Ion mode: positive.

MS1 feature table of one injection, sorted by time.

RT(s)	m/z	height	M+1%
683	140.995	1.9e1	-
683	576.201	1.7e1	-
684	113.964	4.5e1	-
684	158.000	1.8e1	-
684	525.268	1.7e1	-
684	436.164	1.5e1	-
684	141.958	4.1e1	-
684	139.990	3.2e1	-
684	100.508	3.1e1	-
684	158.005	1.6e1	-
685	111.518	2.8e1	-
685	139.986	3.2e1	-
685	143.960	1.6e1	-
687	560.356	1.8e1	-
688	281.083	2.2e1	-
688	1570.625	2.1e1	-
688	501.277	1.7e1	-
688	991.482	8.6e1	-
688	1063.400	7.6e1	-
688	467.123	4.6e1	-
688	247.057	3.9e1	-
688	532.202	3.0e1	-
688	600.159	2.6e1	-
688	1567.611	2.0e1	-
689	241.194	6.8e1	-
689	471.131	5.9e1	-
689	1031.464	5.8e1	54
689	533.199	5.3e1	-
689	1487.764	3.6e1	-
689	403.150	2.7e1	-
689	1568.667	2.7e1	-
689	217.198	2.3e1	-
689	559.166	8.6e1	59
689	1067.422	5.9e1	-
689	534.206	5.3e1	38
689	1036.436	4.1e1	-
689	392.185	3.6e1	-
689	1573.664	2.5e1	-
689	526.221	1.5e1	-
690	1064.422	6.7e1	-
690	529.228	5.6e1	41
690	563.168	5.2e1	-
690	993.498	4.8e1	-
690	275.198	4.4e1	-
690	370.161	3.3e1	-
690	1460.802	3.3e1	-
690	1040.438	2.6e1	-
690	1038.461	4.2e1	67
690	413.202	3.9e1	-
690	410.185	3.6e1	-
691	526.261	3.4e1	-
692	141.962	3.7e1	-
692	1048.544	2.5e1	-
692	540.750	5.0e1	-
692	289.628	3.3e1	-
692	1079.488	2.9e1	-
692	540.251	2.2e1	-
692	115.963	2.0e1	-
693	287.627	8.0e1	24
693	549.282	7.0e1	52
693	288.628	6.9e1	-
693	1066.611	5.3e1	-
693	547.797	5.2e1	-
693	240.097	5.0e1	-
693	1061.616	4.4e1	-
693	806.946	4.3e1	-
693	619.247	3.9e1	55
693	287.123	3.2e1	-
693	808.947	2.8e1	-
693	337.169	2.4e1	-
693	807.459	2.4e1	-
693	1122.560	2.4e1	-
693	574.243	2.3e1	-
693	278.119	1.7e1	-
693	453.235	4.5e1	-
693	104.107	2.3e1	-
694	140.994	1.6e1	-
695	158.960	4.3e1	-
695	141.956	3.2e1	-
695	143.959	1.8e1	-
695	561.256	5.7e1	-
695	637.200	4.3e1	-
695	158.000	1.6e1	-
695	101.069	1.6e1	-
696	633.188	6.9e1	-
696	554.268	2.7e1	-
696	572.238	2.6e1	-
696	635.193	8.3e1	40
696	534.325	6.5e1	-
696	1147.493	4.6e1	80
696	423.272	4.3e1	-
696	1117.538	1.5e1	-
697	539.282	7.6e1	-
697	799.424	5.4e1	89
697	1085.519	4.7e1	-
697	540.274	3.2e1	-
697	1087.526	3.1e1	-
697	634.206	3.0e1	-
697	545.776	2.9e1	-
697	263.231	2.5e1	-
697	243.209	7.9e1	-
697	1149.507	5.8e1	-
697	1082.522	5.8e1	87
697	336.258	4.8e1	-
697	1085.547	4.8e1	38
697	1046.646	4.5e1	-
697	1115.560	1.5e1	-
698	569.230	8.2e1	44
698	553.267	7.0e1	-
698	355.276	6.0e1	-
698	311.022	4.7e1	-
698	471.222	4.4e1	-
698	309.204	4.2e1	-
698	494.281	2.6e1	-
698	244.206	1.7e1	-
698	329.267	2.0e1	-
700	158.964	5.6e1	-
701	157.998	1.8e1	-
701	619.279	5.4e1	-
701	130.966	2.1e1	-
701	111.981	1.8e1	-
702	598.302	5.8e1	-
702	113.013	1.6e1	-
703	580.286	4.7e1	-
703	653.209	3.9e1	-
703	141.955	3.4e1	-
703	651.216	4.3e1	-
704	111.519	2.9e1	-
704	158.003	1.8e1	-
706	504.271	3.9e1	-
707	113.963	3.7e1	-
708	184.981	3.2e1	-
708	306.274	2.2e1	-
708	1102.542	2.1e1	-
708	478.297	4.7e1	-
708	335.150	3.4e1	-
709	546.388	1.6e1	-
710	494.315	5.6e1	-
710	455.286	3.7e1	-
710	143.959	2.8e1	-
711	158.961	5.2e1	-
711	792.572	1.8e1	-
712	158.003	2.0e1	-
713	128.951	3.5e1	-
713	113.014	1.6e1	-
714	530.257	1.7e1	-
714	490.258	8.7e1	-
714	529.245	4.6e1	-
714	704.511	2.9e1	-
715	465.258	4.7e1	-
715	660.480	4.2e1	-
715	455.204	2.9e1	-
715	561.183	2.2e1	-
715	1013.523	2.2e1	-
715	933.499	1.8e1	-
715	112.517	2.0e1	-
715	486.156	1.9e1	-
716	434.230	4.7e1	-
716	563.189	2.6e1	-
716	560.173	2.5e1	-
716	253.045	5.1e1	-
716	865.450	2.8e1	-
717	309.205	1.5e1	-
717	617.445	2.7e1	-
717	337.266	2.5e1	-
717	130.964	1.5e1	-
718	616.455	6.5e1	-
719	573.440	4.1e1	-
719	577.379	3.3e1	-
719	141.958	4.2e1	-
719	586.440	2.0e1	-
720	545.376	5.3e1	-
720	472.199	2.2e1	-
720	113.964	3.7e1	-
721	542.414	3.7e1	-
722	533.356	6.4e1	-
722	110.017	3.0e1	-
722	115.965	2.8e1	-
722	505.303	1.6e1	-
722	512.401	7.8e1	-
722	100.507	3.9e1	-
722	143.959	2.5e1	-
722	115.962	2.5e1	-
723	331.282	2.5e1	-
723	498.390	7.7e1	-
723	158.961	4.5e1	-
723	113.014	2.4e1	-
723	140.997	2.0e1	-
723	128.954	1.9e1	-
724	111.519	3.8e1	-
724	322.293	3.2e1	-
724	314.247	2.8e1	-
724	447.304	1.8e1	-
724	112.519	2.0e1	-
724	151.097	1.8e1	-
725	461.286	2.4e1	-
725	352.308	6.3e1	-
725	141.962	5.0e1	-
726	139.987	4.8e1	-
726	349.294	4.6e1	-
